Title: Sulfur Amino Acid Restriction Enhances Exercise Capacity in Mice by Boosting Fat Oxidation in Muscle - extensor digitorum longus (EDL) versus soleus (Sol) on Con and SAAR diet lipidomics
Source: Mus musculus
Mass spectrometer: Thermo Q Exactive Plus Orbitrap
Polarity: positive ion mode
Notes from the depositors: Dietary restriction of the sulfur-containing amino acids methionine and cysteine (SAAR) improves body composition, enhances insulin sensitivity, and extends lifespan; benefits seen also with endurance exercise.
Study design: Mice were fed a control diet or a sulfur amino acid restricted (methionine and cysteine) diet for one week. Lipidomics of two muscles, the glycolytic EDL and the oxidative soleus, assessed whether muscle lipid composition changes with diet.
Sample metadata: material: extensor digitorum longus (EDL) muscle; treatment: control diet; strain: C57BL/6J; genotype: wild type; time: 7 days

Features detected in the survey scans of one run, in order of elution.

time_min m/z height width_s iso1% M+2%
6.76 740.407 1.1e6 42 - -
6.76 398.326 1.1e6 11 - -
6.76 353.232 1.0e6 61 - -
6.76 812.464 9.5e5 50 - -
6.76 542.369 9.3e5 60 - -
6.76 383.242 8.9e5 33 - -
6.76 755.426 6.9e5 47 - -
6.76 530.369 6.7e5 83 - -
6.76 365.232 6.7e5 44 - -
6.76 384.310 6.5e5 13 - -
6.76 884.486 6.5e5 36 - -
6.76 356.279 5.8e5 21 - -
6.76 452.285 5.5e5 10 - -
6.76 868.491 5.1e5 43 - -
6.76 646.416 4.9e5 47 - -
6.76 792.365 4.8e5 7 - -
6.79 680.385 2.0e6 58 - -
6.79 770.417 1.6e6 46 39 -
6.79 369.227 1.6e6 22 - -
6.79 625.363 1.5e6 36 - -
6.79 412.342 1.5e6 10 - -
6.79 666.370 1.3e6 49 - -
6.79 738.427 1.3e6 54 40 -
6.79 386.290 1.3e6 40 - -
6.79 460.327 1.3e6 50 - -
6.79 456.295 1.2e6 43 - -
6.79 668.386 1.2e6 46 - -
6.79 468.332 1.1e6 26 - -
6.79 694.401 1.1e6 51 - -
6.79 694.365 1.0e6 49 - -
6.79 768.401 1.0e6 35 - -
6.79 796.469 9.5e5 33 - -
6.79 624.323 9.5e5 21 - -
6.79 706.437 8.8e5 51 - -
6.79 380.227 8.3e5 10 - -
6.79 537.879 8.3e5 29 - -
6.79 886.501 7.7e5 32 - -
6.79 976.533 7.5e5 17 - -
6.79 331.154 6.8e5 8 - -
6.79 512.359 6.7e5 54 - -
